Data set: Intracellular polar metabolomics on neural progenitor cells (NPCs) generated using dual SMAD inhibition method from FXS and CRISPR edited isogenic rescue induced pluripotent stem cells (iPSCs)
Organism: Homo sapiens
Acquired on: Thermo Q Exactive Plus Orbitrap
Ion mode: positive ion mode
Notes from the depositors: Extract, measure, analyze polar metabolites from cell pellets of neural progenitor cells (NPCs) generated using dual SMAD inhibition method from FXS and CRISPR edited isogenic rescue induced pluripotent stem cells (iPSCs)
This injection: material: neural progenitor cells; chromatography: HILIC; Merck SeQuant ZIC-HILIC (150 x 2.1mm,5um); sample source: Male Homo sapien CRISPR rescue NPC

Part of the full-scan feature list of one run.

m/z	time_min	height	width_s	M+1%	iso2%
498.219	9.18	1.2e5	10	-	-
137.071	9.21	1.7e5	80	-	-
274.092	9.21	1.4e5	16	-	-
91.055	9.21	1.3e5	40	-	-
216.087	9.21	9.2e4	39	-	-
148.087	9.21	8.8e4	29	-	-
109.029	9.21	8.3e4	14	-	-
165.113	9.21	7.9e4	83	-	-
188.092	9.21	7.6e4	10	-	-
561.197	9.23	2.6e5	10	-	-
262.103	9.23	1.7e5	10	-	-
107.061	9.23	1.6e5	17	-	-
182.165	9.23	1.2e5	24	-	-
279.685	9.23	1.2e5	17	-	-
118.091	9.23	1.1e5	24	-	-
156.042	9.25	2.3e5	17	-	-
276.119	9.25	2.3e5	11	-	-
136.048	9.25	1.1e5	17	-	-
166.134	9.25	8.6e4	31	-	-
270.109	9.25	8.2e4	50	-	-
269.162	9.25	8.1e4	13	-	-
188.139	9.25	7.7e4	19	-	-
212.118	9.25	7.0e4	9	-	-
94.065	9.25	6.7e4	59	-	-
169.133	9.25	6.6e4	17	-	-
191.066	9.28	2.5e5	14	-	-
141.121	9.28	2.3e5	23	-	-
149.128	9.28	1.3e5	20	-	-
460.239	9.28	5.6e4	6	-	-
120.081	9.28	5.5e4	11	-	-
167.081	9.30	7.4e5	14	-	-
280.186	9.30	2.4e5	11	-	-
110.071	9.30	2.2e5	49	-	-
236.139	9.30	2.2e5	20	-	-
261.126	9.30	2.1e5	29	-	-
153.102	9.30	2.0e5	47	-	-
234.077	9.30	1.7e5	17	-	-
193.154	9.30	1.6e5	10	-	-
135.092	9.30	1.6e5	26	-	-
254.149	9.30	1.5e5	17	-	-
235.155	9.30	1.3e5	17	-	-
197.128	9.30	1.0e5	33	-	-
190.097	9.30	1.0e5	16	-	-
73.077	9.30	9.7e4	31	-	-
184.047	9.30	9.4e4	19	-	-
142.105	9.30	9.3e4	21	-	-
155.154	9.30	9.2e4	20	-	-
143.118	9.30	7.4e4	16	-	-
210.123	9.30	7.1e4	20	-	-
220.144	9.30	7.1e4	21	-	-
114.128	9.30	6.8e4	24	-	-
180.138	9.30	6.7e4	34	-	-
114.103	9.32	4.5e5	16	-	-
264.191	9.32	1.9e5	11	-	-
146.165	9.32	1.6e5	10	-	-
294.202	9.32	1.5e5	16	-	-
193.097	9.32	1.3e5	19	-	-
191.187	9.32	1.3e5	9	-	-
204.134	9.32	1.2e5	16	-	-
132.149	9.32	1.1e5	11	-	-
218.149	9.32	1.0e5	7	-	-
168.149	9.32	9.5e4	17	-	-
239.159	9.32	7.5e4	9	-	-
347.073	9.32	6.8e4	7	-	-
142.134	9.32	6.7e4	17	-	-
142.050	9.32	6.6e4	16	-	-
187.071	9.35	2.0e5	13	-	-
385.058	9.35	1.7e5	9	-	-
124.041	9.35	1.5e5	23	-	-
241.985	9.35	1.4e5	9	-	-
144.113	9.35	1.4e5	19	-	-
209.149	9.35	1.3e5	10	-	-
330.072	9.35	1.2e5	11	-	-
347.167	9.35	1.0e5	11	-	-
268.186	9.35	9.0e4	10	-	-
182.092	9.35	6.7e4	44	-	-
183.993	9.35	6.6e4	23	-	-
215.223	9.35	6.1e4	6	-	-
70.066	9.37	3.9e5	20	-	-
469.105	9.37	2.1e5	11	-	-
89.108	9.37	1.6e5	16	-	-
364.993	9.37	1.4e5	7	-	-
146.129	9.37	1.1e5	19	-	-
222.181	9.37	1.1e5	13	-	-
231.181	9.37	9.5e4	7	-	-
262.150	9.37	8.2e4	6	-	-
303.177	9.37	8.1e4	6	-	-
106.099	9.37	7.8e4	9	-	-
218.128	9.37	6.4e4	10	-	-
504.266	9.37	6.2e4	7	-	-
250.093	9.40	5.2e5	23	-	-
250.051	9.40	3.1e5	17	-	-
316.190	9.40	3.0e5	14	-	-
532.186	9.40	2.5e5	11	-	-
325.092	9.40	2.0e5	9	-	-
232.140	9.40	1.9e5	9	-	-
400.145	9.40	1.4e5	13	-	-
158.129	9.40	1.2e5	19	-	-
251.166	9.40	1.1e5	26	-	-
198.124	9.40	9.2e4	24	-	-
488.002	9.40	8.6e4	9	-	-
353.062	9.40	6.5e4	9	-	-
118.134	9.40	6.2e4	9	-	-
192.138	9.40	5.1e4	24	-	-
220.003	9.42	5.8e5	16	-	-
343.012	9.42	5.2e5	10	-	-
104.110	9.42	3.0e5	16	-	-
424.064	9.42	3.0e5	9	-	-
184.066	9.42	3.0e5	29	-	-
466.020	9.42	2.9e5	9	-	-
305.027	9.42	2.1e5	11	-	-
192.113	9.42	1.3e5	31	-	-
120.966	9.42	1.2e5	13	-	-
205.022	9.42	1.1e5	10	-	-
118.082	9.42	1.1e5	26	-	-
222.112	9.42	1.1e5	44	-	-
333.168	9.42	1.1e5	33	-	-
106.114	9.42	1.0e5	14	-	-
87.056	9.42	7.8e4	17	-	-
126.091	9.42	7.3e4	19	-	-
104.073	9.42	7.2e4	13	-	-
279.677	9.42	7.1e4	13	-	-
124.052	9.42	6.8e4	31	-	-
197.092	9.42	6.3e4	33	-	-
168.069	9.44	6.2e5	44	-	-
164.008	9.44	4.7e5	17	-	-
206.024	9.44	1.8e5	11	-	-
221.186	9.44	1.7e5	19	-	-
106.111	9.44	1.5e5	11	-	-
589.028	9.44	1.4e5	9	-	-
182.084	9.44	1.1e5	26	-	-
241.154	9.44	9.6e4	39	-	-
184.057	9.44	8.8e4	21	-	-
492.008	9.44	7.4e4	11	-	-
154.097	9.44	7.2e4	26	-	-
134.117	9.44	6.6e4	20	-	-
212.118	9.44	6.3e4	16	-	-
215.102	9.44	5.8e4	23	-	-
208.133	9.44	5.8e4	19	-	-
209.059	9.47	1.5e5	16	-	-
424.101	9.47	1.3e5	11	-	-
150.055	9.47	5.9e4	26	-	-
204.123	9.47	5.6e4	20	-	-
329.661	9.49	2.1e5	11	39	-
323.108	9.49	6.2e4	9	-	-
422.978	9.52	1.8e5	11	-	-
545.986	9.52	1.7e5	7	-	-
227.102	9.52	4.6e4	16	-	-
276.155	9.54	1.9e5	10	-	-
311.090	9.54	1.5e5	16	-	-
410.122	9.54	9.1e4	9	-	-
136.097	9.54	7.5e4	43	-	-
219.097	9.54	5.6e4	30	-	-
138.091	9.54	5.6e4	16	-	-
75.056	9.54	4.8e4	14	-	-
84.045	9.56	5.7e5	16	-	-
299.969	9.56	2.8e5	20	-	-
502.944	9.56	1.2e5	11	-	-
248.087	9.56	1.1e5	9	-	-
243.026	9.56	9.1e4	24	-	-
217.082	9.56	6.5e4	14	-	-
401.918	9.56	6.2e4	20	-	-
275.934	9.56	5.8e4	19	-	-
335.073	9.59	6.0e5	11	10	-
304.079	9.59	9.5e4	10	-	-
439.902	9.59	8.5e4	19	-	-
268.048	9.59	8.2e4	9	-	-
290.145	9.59	8.0e4	13	-	-
296.498	9.59	5.6e4	9	-	-
203.006	9.61	2.5e5	37	-	-
379.936	9.61	2.4e5	17	-	-
267.064	9.61	1.3e5	11	-	-
184.108	9.61	7.3e4	19	-	-
144.102	9.61	7.1e4	31	-	-
176.961	9.61	6.7e4	17	-	-
261.037	9.61	5.6e4	16	-	-
282.064	9.63	3.0e5	11	-	-
459.902	9.63	1.6e5	14	-	-
134.027	9.63	1.6e5	11	-	-
336.893	9.63	1.6e5	17	-	-
245.058	9.63	8.1e4	39	-	-
136.056	9.63	6.5e4	11	-	-
175.086	9.63	6.2e4	20	-	-
293.097	9.63	5.8e4	7	-	-
215.094	9.63	5.0e4	10	-	-
219.134	9.63	4.9e4	7	-	-
160.042	9.66	1.4e5	16	-	-
416.860	9.66	1.1e5	17	-	-
118.082	9.66	9.1e4	34	-	-
72.045	9.66	7.6e4	44	-	-
278.994	9.66	7.0e4	11	-	-
190.097	9.66	6.9e4	19	-	-
482.996	9.66	6.6e4	10	-	-
388.341	9.66	5.4e4	26	-	-
319.072	9.68	3.8e5	11	-	-
262.139	9.68	1.0e5	19	-	-
304.161	9.68	9.4e4	19	-	-
462.066	9.68	7.0e4	13	-	-
365.207	9.68	6.2e4	24	-	-
256.927	9.68	4.9e4	11	-	-
132.115	9.71	1.3e5	20	-	-
396.860	9.71	9.2e4	17	-	-
144.138	9.71	6.3e4	31	-	-
112.040	9.71	5.2e4	20	-	-
158.165	9.71	4.0e4	7	-	-
454.112	9.73	1.6e5	13	-	-
91.029	9.73	1.3e5	89	-	-
219.005	9.73	8.0e4	11	-	-
142.122	9.73	5.2e4	20	-	-
115.095	9.75	4.1e5	20	-	-
389.131	9.75	3.5e5	13	-	-
438.117	9.75	1.7e5	11	-	-
247.140	9.75	1.0e5	17	-	-
180.113	9.75	6.3e4	14	-	-
346.040	9.75	6.3e4	11	-	-
82.066	9.75	4.8e4	13	-	-
174.076	9.75	4.8e4	14	-	-
112.051	9.78	4.9e5	13	-	-
394.091	9.78	1.5e5	9	-	-
437.133	9.78	8.5e4	34	-	-
248.112	9.78	7.6e4	36	-	-
316.894	9.78	7.0e4	16	-	-
122.096	9.78	5.1e4	14	-	-
383.217	9.78	4.5e4	21	-	-
205.082	9.80	1.2e5	13	-	-
273.036	9.80	9.6e4	13	-	-
380.111	9.80	7.2e4	14	-	-
461.187	9.82	7.3e5	14	17	-
277.102	9.82	4.7e5	16	12	-
303.047	9.82	1.1e5	26	-	-
291.118	9.82	1.0e5	11	-	-
154.097	9.82	5.8e4	9	-	-
240.142	9.82	5.6e4	26	-	-
133.079	9.82	4.2e4	11	-	-
177.102	9.85	4.6e5	24	-	-
176.118	9.85	3.8e5	26	-	-
162.112	9.85	2.7e5	13	-	-
218.984	9.85	2.3e5	36	-	-
166.105	9.85	1.1e5	14	-	-
353.118	9.85	7.3e4	9	-	-
129.055	9.85	5.9e4	30	-	-
205.004	9.85	5.8e4	10	-	-
104.101	9.87	1.5e5	16	-	-
91.054	9.87	1.1e5	11	-	-
156.065	9.87	9.5e4	20	-	-
462.219	9.87	7.9e4	10	-	-
177.095	9.87	5.8e4	23	-	-
708.080	9.87	5.7e4	10	-	-
97.040	9.87	5.5e4	11	-	-
192.102	9.87	4.7e4	7	-	-
136.076	9.87	4.6e4	24	-	-
104.111	9.90	5.0e5	11	-	-
97.029	9.90	3.7e5	7	-	-
198.027	9.90	3.3e5	10	-	-
627.948	9.90	2.4e5	19	-	-
104.102	9.90	1.9e5	17	-	-
589.044	9.90	9.6e4	10	-	-
196.116	9.90	7.4e4	21	-	-
138.091	9.90	6.9e4	16	-	-
126.066	9.90	6.6e4	29	-	-
89.071	9.90	6.6e4	33	-	-
346.125	9.90	5.3e4	6	-	-
137.107	9.90	5.2e4	26	-	-
89.108	9.90	5.0e4	11	-	-
101.060	9.90	4.3e4	9	-	-
104.104	9.92	5.0e5	17	-	-
567.061	9.92	1.8e5	11	-	-
104.096	9.92	1.6e5	14	-	-
298.114	9.92	1.4e5	9	-	-
307.032	9.92	1.0e5	10	-	-
420.107	9.94	5.4e5	10	-	-
570.998	9.94	5.1e5	16	29	20
104.112	9.94	2.2e5	14	-	-
104.118	9.94	2.2e5	13	-	-
105.113	9.94	1.7e5	9	-	-
567.969	9.94	1.5e5	11	-	-
119.085	9.94	1.4e5	54	-	-
292.982	9.94	1.3e5	11	-	-
104.098	9.94	1.3e5	14	-	-
274.971	9.94	1.1e5	11	-	-
649.021	9.94	1.0e5	11	-	-
165.121	9.94	7.4e4	11	-	-
176.037	9.97	1.7e5	10	-	-
170.081	9.97	1.2e5	74	-	-
136.067	9.97	1.1e5	11	-	-
546.998	9.97	1.1e5	20	-	-
170.096	9.97	8.7e4	160	-	-
134.026	9.99	2.4e5	10	-	-
932.149	9.99	2.2e5	7	-	-
295.660	9.99	1.8e5	10	-	-
578.186	9.99	1.1e5	13	-	-
215.102	9.99	8.4e4	11	-	-
229.118	9.99	7.9e4	177	-	-
166.046	9.99	6.9e4	26	-	-
112.095	9.99	6.5e4	47	-	-
178.072	9.99	5.6e4	11	-	-
137.059	10.01	3.7e5	57	-	-
337.171	10.01	1.8e5	11	-	-
116.017	10.01	1.2e5	14	-	-
906.097	10.01	1.1e5	17	-	-
366.318	10.01	1.0e5	9	-	-
348.070	10.01	1.0e5	43	-	-
146.043	10.01	9.8e4	26	-	-
100.022	10.01	7.9e4	13	-	-
88.022	10.04	4.2e5	14	-	-
205.154	10.04	4.0e5	16	-	-
134.027	10.04	3.9e5	10	-	-
91.523	10.04	3.5e5	13	-	-
873.090	10.04	2.6e5	10	44	-
174.022	10.04	1.9e5	13	-	-
191.066	10.04	1.8e5	14	-	-
398.068	10.04	1.5e5	9	-	-
404.042	10.04	1.4e5	10	-	-
348.086	10.04	1.3e5	14	-	-
146.027	10.04	1.1e5	14	-	-
319.113	10.04	9.2e4	10	-	-
200.092	10.04	5.6e4	98	-	-
577.183	10.06	4.3e5	14	-	-
538.083	10.06	2.1e5	11	-	-
824.093	10.06	1.8e5	9	-	-
84.042	10.06	1.6e5	11	-	-
470.143	10.06	1.4e5	14	-	-
349.070	10.06	1.3e5	10	-	-
895.061	10.06	1.2e5	9	-	-
91.054	10.06	1.2e5	17	-	-
365.870	10.06	1.0e5	10	-	-
549.162	10.06	9.6e4	6	-	-
143.118	10.06	9.3e4	53	-	-
220.027	10.06	8.5e4	10	-	-
617.696	10.09	3.4e5	16	-	-
823.425	10.09	3.2e5	10	-	-
139.098	10.09	2.2e5	37	-	-
197.092	10.09	6.1e4	17	-	-
98.060	10.11	3.4e5	24	-	-
248.076	10.11	2.4e5	19	-	-
712.292	10.11	1.1e5	23	-	-
274.014	10.11	7.9e4	13	-	-
89.071	10.11	6.6e4	39	-	-
705.938	10.13	6.3e5	20	-	-
766.850	10.13	2.1e5	11	-	-
766.698	10.13	1.9e5	11	-	-
711.935	10.13	1.8e5	16	-	-
712.221	10.13	1.5e5	10	-	-
266.109	10.13	1.4e5	23	-	-
766.620	10.13	1.2e5	9	-	-
212.118	10.13	4.8e4	11	-	-
618.197	10.16	6.2e5	20	-	-
706.367	10.16	6.2e5	20	-	-
706.510	10.16	3.7e5	7	-	-
744.082	10.16	2.8e5	13	25	-
706.654	10.16	2.5e5	16	-	-
823.593	10.16	2.3e5	13	83	-
766.543	10.16	1.8e5	10	-	-
163.098	10.16	1.1e5	46	-	-
414.161	10.16	1.0e5	13	-	-
79.042	10.16	9.8e4	86	-	-
120.066	10.16	7.9e4	153	-	-
200.037	10.16	7.1e4	17	-	-
348.122	10.16	6.9e4	16	-	-
404.052	10.16	6.9e4	7	-	-
618.449	10.18	2.7e5	23	-	-
823.760	10.18	2.7e5	21	-	-
705.795	10.18	2.5e5	24	44	-
767.006	10.18	2.0e5	6	-	-
618.573	10.18	1.8e5	16	-	-
140.082	10.18	1.4e5	92	-	-
711.863	10.18	1.4e5	11	-	-
393.708	10.18	1.3e5	16	-	-
88.039	10.18	1.3e5	7	-	-
333.058	10.18	6.8e4	9	-	-
830.588	10.20	2.1e5	7	-	-
127.039	10.20	1.7e5	16	-	-
830.506	10.20	1.7e5	9	-	-
426.171	10.20	1.0e5	10	-	-
145.051	10.20	9.7e4	17	-	-
195.076	10.20	9.4e4	11	-	-
341.020	10.20	9.0e4	17	-	-
325.046	10.20	8.8e4	20	-	-
225.016	10.20	8.7e4	11	-	-
243.026	10.20	7.5e4	11	-	-
261.037	10.20	6.3e4	9	-	-
207.005	10.20	5.5e4	9	-	-
319.132	10.23	2.7e5	16	-	-
375.114	10.23	1.2e5	11	-	-
830.336	10.23	1.1e5	19	-	-
245.077	10.23	1.1e5	10	-	-
440.152	10.23	8.0e4	10	-	-
102.055	10.25	4.9e5	14	-	-
158.045	10.25	4.6e5	11	-	-
269.076	10.25	3.3e5	11	-	-
631.170	10.25	2.7e5	7	-	-
241.082	10.25	2.4e5	13	-	-
88.040	10.25	1.7e5	7	-	-
408.161	10.25	7.6e4	10	-	-
446.117	10.25	7.2e4	7	-	-
105.045	10.25	6.7e4	186	-	-
72.045	10.25	6.1e4	10	-	-
190.097	10.25	5.7e4	36	-	-
277.103	10.28	3.4e5	16	-	-
263.087	10.28	3.2e5	14	-	-
